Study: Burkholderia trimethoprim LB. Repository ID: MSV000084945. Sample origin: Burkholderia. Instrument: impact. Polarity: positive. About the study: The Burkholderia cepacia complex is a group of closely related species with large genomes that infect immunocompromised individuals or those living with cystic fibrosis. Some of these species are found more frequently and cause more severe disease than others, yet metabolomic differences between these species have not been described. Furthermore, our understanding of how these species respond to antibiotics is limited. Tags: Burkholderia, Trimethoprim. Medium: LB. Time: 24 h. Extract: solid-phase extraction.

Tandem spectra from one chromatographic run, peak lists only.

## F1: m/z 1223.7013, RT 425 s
	342.1798/8
	344.1805/7
	395.2643/4
	454.2284/3
	455.2633/9
	472.2391/6
	583.3226/21
	584.3247/7
	682.3917/4
	752.4686/6
	753.4711/3
	880.5266/19
	881.5295/9
	926.4962/33
	927.4983/16
	928.5026/4
	1025.5641/3
	1223.7002/100

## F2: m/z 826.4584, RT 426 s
	70.0643/11
	199.1068/13
	227.1014/34
	229.1178/11
	229.1541/10
	230.1127/26
	244.1285/13
	296.1968/15
	301.2480/10
	331.1607/17
	344.1802/100
	345.1834/21
	395.2632/13
	583.3220/25
	626.3494/9
	725.4168/54
	726.4190/22
	826.4581/98

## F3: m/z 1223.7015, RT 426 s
	342.1799/8
	344.1793/4
	395.2640/3
	455.2624/8
	472.2386/7
	583.3215/23
	584.3253/8
	639.3853/3
	682.3889/4
	752.4683/7
	753.4705/3
	880.5252/18
	881.5280/9
	926.4944/32
	927.4964/16
	928.5016/4
	1025.5620/3
	1223.6980/100

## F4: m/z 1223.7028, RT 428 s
	342.1809/8
	344.1821/7
	395.2646/3
	454.2292/3
	455.2646/9
	472.2401/5
	472.2912/3
	583.3226/18
	584.3251/6
	682.3884/3
	752.4671/6
	753.4723/3
	880.5267/16
	881.5298/7
	926.4963/27
	927.4977/14
	928.5045/3
	1223.7000/100

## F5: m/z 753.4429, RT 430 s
	70.0648/6
	211.1436/4
	229.1539/4
	263.1390/26
	360.1920/100
	361.1956/20
	362.2000/3
	459.2623/5
	751.4340/3
	753.4425/18

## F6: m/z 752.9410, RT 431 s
	70.0653/6
	263.1386/26
	264.1420/5
	360.1915/100
	361.1944/22
	362.1977/3
	459.2591/5
	751.4366/3
	752.9398/18

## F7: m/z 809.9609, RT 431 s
	70.0646/4
	200.1386/3
	215.1383/10
	263.1384/19
	264.1422/3
	301.2492/4
	360.1913/100
	361.1945/22
	362.1970/3
	459.2580/4
	809.9621/24

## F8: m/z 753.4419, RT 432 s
	70.0643/5
	263.1382/25
	264.1407/5
	360.1908/100
	361.1941/22
	362.1976/3
	459.2587/4
	753.4401/16

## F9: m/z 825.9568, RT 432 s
	197.1270/7
	199.1061/11
	227.1020/30
	229.1172/9
	230.1125/20
	296.1958/18
	331.1601/18
	344.1803/100
	345.1837/17
	395.2638/10
	455.2643/8
	583.3223/21
	584.3262/8
	626.3497/11
	707.4072/8
	725.4170/58
	726.4199/22
	825.9556/88

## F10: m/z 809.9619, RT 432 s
	70.0652/4
	200.1387/3
	215.1379/6
	263.1382/21
	360.1907/100
	361.1936/21
	459.2588/4
	809.9607/21

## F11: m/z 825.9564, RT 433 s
	197.1273/8
	199.1062/11
	227.1019/31
	229.1169/8
	230.1130/20
	296.1959/17
	331.1603/19
	344.1803/100
	345.1840/17
	395.2641/11
	455.2642/8
	583.3229/26
	584.3257/9
	626.3494/12
	707.4084/8
	725.4167/60
	726.4205/21
	825.9564/78

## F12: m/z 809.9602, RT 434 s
	70.0645/3
	215.1382/5
	263.1381/21
	360.1910/100
	361.1936/23
	459.2598/5
	809.9605/19

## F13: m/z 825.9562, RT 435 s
	199.1068/8
	227.1019/27
	230.1126/18
	296.1951/17
	331.1606/19
	344.1803/100
	345.1844/15
	395.2639/10
	397.2436/7
	455.2643/8
	496.3123/7
	583.3223/26
	584.3257/9
	626.3499/13
	707.4071/7
	725.4176/59
	726.4206/22
	825.9564/74

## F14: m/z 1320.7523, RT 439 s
	296.1961/3
	342.1837/1
	344.1781/1
	395.2656/3
	455.2637/1
	492.3184/3
	583.3226/5
	584.3264/2
	736.4421/1
	849.5228/2
	850.5294/1
	926.4957/16
	927.4988/8
	928.5036/1
	977.5795/7
	978.5826/3
	1025.5643/1
	1320.7528/100

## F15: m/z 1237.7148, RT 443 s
	342.1801/6
	344.1802/6
	359.2101/2
	360.1907/2
	409.2799/2
	455.2643/5
	472.2366/4
	583.3229/12
	584.3267/5
	766.4852/4
	894.5427/12
	895.5460/7
	926.4952/26
	927.4990/12
	928.5040/3
	1237.7126/100

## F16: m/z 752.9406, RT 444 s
	70.0647/4
	263.1376/24
	264.1403/3
	360.1905/100
	361.1934/21
	362.1965/3
	459.2589/4
	752.9395/14

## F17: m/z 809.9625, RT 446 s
	200.1386/3
	263.1385/22
	264.1420/4
	360.1912/100
	361.1949/20
	362.1974/3
	459.2603/4
	809.9621/19

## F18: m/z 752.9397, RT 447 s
	70.0645/4
	263.1378/26
	264.1410/4
	360.1903/100
	361.1936/20
	362.1957/3
	459.2592/3
	752.9398/14

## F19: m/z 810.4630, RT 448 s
	70.0648/4
	245.1122/6
	263.1382/20
	264.1412/3
	360.1906/100
	361.1936/21
	459.2590/4
	810.4620/18

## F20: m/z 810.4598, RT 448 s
	70.0644/4
	200.1377/3
	229.1535/3
	245.1112/8
	263.1372/21
	264.1410/4
	360.1898/100
	361.1934/21
	362.1959/3
	459.2566/3
	810.4599/14

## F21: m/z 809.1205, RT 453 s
	70.0645/12
	197.1278/6
	215.1389/9
	230.1142/6
	245.1127/100
	246.1169/13
	263.1397/7
	296.1961/5
	342.1817/8
	360.1919/34
	361.1947/6
	566.3290/11
	583.3251/13
	584.3246/5
	799.4686/7
	799.9705/6
	807.4468/13
	809.1228/58

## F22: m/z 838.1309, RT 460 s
	70.0649/9
	226.1171/5
	229.1530/8
	245.1118/100
	246.1159/12
	296.1959/4
	340.1613/8
	342.1806/8
	453.2446/8
	455.2639/7
	583.3224/11
	584.3267/4
	638.3508/3
	653.3597/11
	654.3593/4
	827.4287/5
	836.4669/7
	838.1311/58

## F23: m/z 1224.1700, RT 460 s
	245.1135/8
	566.3289/5
	827.4275/3
	1101.6112/3
	1212.6730/3
	1213.1757/4
	1213.6764/4
	1224.1703/100

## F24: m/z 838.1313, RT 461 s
	70.0647/8
	86.0957/4
	120.0796/3
	197.1283/3
	226.1175/5
	229.1540/10
	245.1122/100
	246.1154/11
	340.1608/6
	342.1803/8
	453.2428/6
	455.2633/6
	583.3226/11
	584.3283/4
	653.3596/11
	827.4285/7
	836.4629/8
	838.1319/57

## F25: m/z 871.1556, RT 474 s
	70.0646/7
	199.1071/8
	226.1170/7
	227.1030/23
	245.1142/7
	340.1624/9
	342.1816/11
	344.1813/100
	345.1845/16
	453.2462/11
	455.2661/6
	583.3257/15
	584.3279/6
	653.3636/14
	654.3661/7
	842.9822/6
	843.4845/6
	871.1567/100

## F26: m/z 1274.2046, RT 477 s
	344.1812/10
	566.3300/5
	1263.2095/5
	1274.2052/100

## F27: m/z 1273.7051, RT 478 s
	344.1818/9
	566.3290/4
	1262.7145/4
	1273.7051/100

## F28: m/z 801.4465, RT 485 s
	70.0642/6
	197.1275/3
	229.1551/6
	245.1124/14
	263.1382/18
	264.1414/4
	344.1822/5
	360.1909/100
	361.1943/21
	696.3987/8
	696.9004/6
	799.1208/4
	799.4531/5
	799.7916/7
	801.4473/16

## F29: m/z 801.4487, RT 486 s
	70.0645/10
	86.0957/5
	197.1278/4
	229.1541/8
	245.1131/18
	263.1393/18
	296.1964/4
	344.1813/6
	360.1925/100
	361.1942/19
	638.3503/4
	696.4014/10
	696.9020/6
	799.4553/9
	799.7981/8
	801.4518/15

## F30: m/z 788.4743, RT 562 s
	278.1514/100
	279.1547/16
	296.1615/3
	533.3137/14
	534.3173/5

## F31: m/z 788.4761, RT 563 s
	278.1512/100
	279.1544/15
	296.1621/4
	533.3126/16
	534.3169/5

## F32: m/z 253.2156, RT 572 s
	130.0643/3
	144.0800/19
	145.0879/3
	172.0746/7
	173.0826/100
	174.0905/4
	184.0746/25
	186.0900/11
	198.0902/19
	200.1062/5
	212.1065/7

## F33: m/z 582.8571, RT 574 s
	376.2584/6
	395.2317/100
	395.7329/46
	396.2336/13
	396.7365/4
	404.2371/37
	404.7384/19
	405.2390/5
	582.8565/51

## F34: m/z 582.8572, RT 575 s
	376.2591/7
	395.2319/100
	395.7329/49
	396.2350/11
	404.2382/43
	404.7384/20
	405.2412/6
	582.8569/51

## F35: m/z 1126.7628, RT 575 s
	376.2585/100
	377.2617/20
	751.5093/23
	752.5139/10

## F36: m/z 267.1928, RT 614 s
	130.0641/4
	144.0799/5
	158.0591/6
	159.0671/100
	160.0750/5
	172.0748/28
	173.0827/28
	184.0752/18
	185.0827/5
	186.0908/9
	198.0905/14
	199.0991/7
	200.1065/3

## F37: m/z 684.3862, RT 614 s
	270.1842/100
	271.1880/18
	437.1925/7
	438.1965/12

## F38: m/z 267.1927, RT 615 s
	144.0798/6
	158.0604/4
	159.0670/100
	160.0756/6
	172.0746/26
	173.0828/39
	184.0747/20
	185.0833/4
	186.0906/11
	198.0896/18
	199.0986/4
	200.1049/5
	267.1916/11

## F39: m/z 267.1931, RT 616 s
	159.0668/100
	172.0747/22
	173.0833/23
	184.0736/16
	186.0902/8
	198.0909/15
	267.1911/10

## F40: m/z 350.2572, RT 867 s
	103.0222/8
	112.0275/86
	121.0324/7
	131.0009/57
	223.0491/17
	231.1417/50
	295.1935/34
	296.1951/7
	313.2044/24
	350.2566/100

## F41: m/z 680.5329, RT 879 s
	231.1427/12
	350.2573/70
	350.7593/30
	351.2609/8
	353.2658/100
	354.2693/17
	387.2417/3
	515.3954/30
	515.8973/21
	516.3988/7

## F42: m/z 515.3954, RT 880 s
	85.1009/4
	95.0851/5
	112.0281/27
	131.0010/12
	223.0489/18
	231.1428/39
	295.1949/20
	296.1988/3
	313.2051/13
	313.2738/4
	331.2155/5
	350.2578/100
	350.7595/39
	351.2607/10
	387.2425/16
	388.2454/4
	515.3957/33

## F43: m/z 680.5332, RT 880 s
	231.1427/13
	350.2581/79
	350.7599/34
	351.2611/9
	353.2664/100
	354.2699/18
	515.3968/32
	515.8986/21
	516.3999/7

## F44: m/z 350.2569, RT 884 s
	112.0274/23
	112.9901/7
	131.0009/43
	149.0107/11
	223.0480/9
	231.1420/14
	295.1941/45
	296.1976/9
	313.2044/24
	314.2108/8
	331.2155/13
	350.2566/100

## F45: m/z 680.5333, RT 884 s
	115.0856/5
	231.1422/9
	350.2578/45
	350.7596/17
	351.2609/5
	353.2658/100
	354.2693/15
	515.3960/25
	515.8967/17
	516.3990/4

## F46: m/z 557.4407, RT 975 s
	85.1008/7
	95.0847/5
	112.0272/32
	131.0007/13
	223.0486/25
	245.1584/72
	254.1615/7
	323.2256/26
	324.2299/6
	341.2368/14
	341.3024/5
	359.2456/6
	378.2883/100
	378.7903/47
	379.2918/13
	415.2735/22
	416.2794/5
	557.4435/83

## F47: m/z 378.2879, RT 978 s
	95.0844/6
	112.0273/21
	112.9907/5
	131.0007/39
	149.0115/6
	223.0481/12
	323.2252/41
	324.2270/10
	341.2367/27
	341.3044/10
	359.2448/9
	378.2871/100

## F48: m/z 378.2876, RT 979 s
	112.0279/22
	131.0013/49
	149.0108/10
	223.0480/16
	323.2245/40
	341.2369/33
	359.2472/11
	378.2881/100

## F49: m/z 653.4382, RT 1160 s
	119.0848/100
	120.0880/10
	653.4399/12

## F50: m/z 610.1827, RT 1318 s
	73.0461/62
	147.0650/33
	149.0441/27
	221.0833/55
	222.0842/12
	239.0941/25
	266.9986/42
	267.9982/11
	281.0505/39
	282.0516/11
	285.0090/30
	286.0088/9
	299.0606/23
	355.0688/100
	356.0692/32
	357.0672/14
	400.9845/12
	610.1832/77

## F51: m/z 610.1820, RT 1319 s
	73.0461/62
	147.0652/34
	149.0444/30
	221.0835/62
	222.0847/11
	239.0945/23
	266.9980/43
	267.9979/11
	281.0500/45
	282.0508/8
	285.0089/28
	286.0103/7
	299.0620/25
	355.0689/100
	356.0694/28
	357.0683/15
	400.9830/13
	610.1824/81
